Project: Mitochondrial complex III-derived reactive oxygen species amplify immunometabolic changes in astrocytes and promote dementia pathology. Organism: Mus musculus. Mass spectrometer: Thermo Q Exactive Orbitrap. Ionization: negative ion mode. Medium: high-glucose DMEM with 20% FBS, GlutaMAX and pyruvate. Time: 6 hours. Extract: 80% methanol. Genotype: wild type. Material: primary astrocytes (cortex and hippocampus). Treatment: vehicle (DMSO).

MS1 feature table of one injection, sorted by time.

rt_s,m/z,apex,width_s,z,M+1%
826,247.166,2.8e4,14,-,-
828,146.046,3.4e5,15,-,-
828,190.035,2.1e5,14,-,-
828,184.973,6.8e4,19,-,-
828,140.072,2.9e4,35,-,-
828,128.018,2.7e4,10,-,-
829,500.883,8.5e4,19,-,-
829,492.069,6.1e4,18,-,-
829,430.945,5.5e4,19,-,-
829,290.948,4.3e4,24,-,-
829,377.013,4.3e4,15,-,-
829,376.028,4.2e4,10,-,-
829,376.010,3.7e4,16,-,-
830,380.939,1.5e5,22,-,-
830,285.910,1.1e5,13,-,-
830,378.964,8.9e4,13,-,-
830,797.137,7.9e4,11,1,35
830,402.896,7.7e4,31,-,-
830,586.059,6.5e4,15,-,-
830,362.888,4.5e4,15,-,-
830,302.010,3.5e4,11,-,-
831,306.908,3.5e5,22,1,6
831,304.944,2.2e5,20,-,-
831,206.967,1.9e5,18,-,-
831,402.908,9.1e4,20,-,-
831,500.899,5.1e4,18,-,-
831,490.939,5.0e4,10,-,-
831,424.891,5.0e4,14,-,-
831,319.007,4.3e4,14,-,-
831,382.887,3.2e4,15,-,-
831,134.036,3.0e4,11,-,-
833,281.969,2.3e5,22,-,-
833,412.934,1.5e5,11,-,-
833,266.976,1.1e5,15,-,-
833,404.885,1.1e5,23,-,-
833,304.932,7.9e4,20,-,-
833,287.963,7.9e4,26,-,-
833,392.960,4.5e4,11,-,-
833,177.078,4.3e4,288,-,-
833,447.000,3.9e4,9,-,-
833,368.925,3.7e4,26,-,-
833,185.052,3.5e4,22,-,-
833,143.054,2.9e4,50,-,-
834,340.940,2.4e5,32,-,-
834,402.921,2.3e5,18,-,-
834,184.994,1.7e5,23,-,-
834,282.954,7.0e4,19,-,-
834,445.004,6.7e4,14,-,-
834,384.885,6.2e4,39,-,-
834,588.901,3.1e4,8,-,-
835,99.020,1.6e5,267,-,-
835,261.007,1.2e5,23,-,-
835,522.865,3.8e4,19,-,-
835,304.919,3.2e4,19,-,-
836,288.959,3.2e5,24,-,-
836,219.562,2.2e5,15,2,29
836,366.936,1.1e5,27,-,-
836,227.941,3.5e4,18,-,-
836,278.934,3.3e4,58,-,-
838,149.009,1.7e5,15,-,-
838,424.903,4.2e4,23,-,-
838,386.935,3.6e4,15,-,-
838,133.041,2.8e4,232,-,-
839,489.076,1.6e5,13,1,17
839,626.125,9.1e4,15,1,27
839,118.998,7.4e4,19,-,-
839,538.109,5.9e4,17,-,-
839,72.009,2.9e4,223,-,-
840,440.132,1.6e5,15,1,21
840,285.073,6.4e4,12,-,-
840,276.895,4.5e4,25,-,-
840,275.872,4.5e4,26,-,-
842,303.083,3.4e5,13,1,11
842,236.023,1.6e5,13,-,-
842,401.060,1.4e5,13,-,-
842,165.055,5.8e4,298,-,-
842,418.917,4.2e4,36,-,-
842,365.940,3.1e4,23,-,-
843,232.902,4.5e4,60,-,-
843,275.088,3.6e4,10,-,-
844,588.075,1.4e5,16,1,18
844,209.030,9.4e4,21,-,-
844,356.861,5.6e4,50,-,-
844,154.928,5.2e4,64,-,-
844,320.984,3.8e4,26,-,-
844,140.012,2.8e4,32,-,-
846,314.880,2.0e5,17,-,-
846,640.140,1.6e5,13,1,25
846,195.906,1.4e5,51,-,-
846,234.914,1.4e5,16,-,-
846,165.040,6.1e4,18,-,-
846,272.924,3.8e4,16,-,-
846,269.941,3.8e4,17,-,-
846,273.883,3.1e4,35,-,-
847,252.924,2.4e5,16,-,-
847,198.918,1.6e5,59,-,-
847,208.934,1.4e5,20,-,-
847,312.891,6.9e4,13,-,-
847,242.007,6.5e4,13,-,-
847,330.901,6.4e4,14,-,-
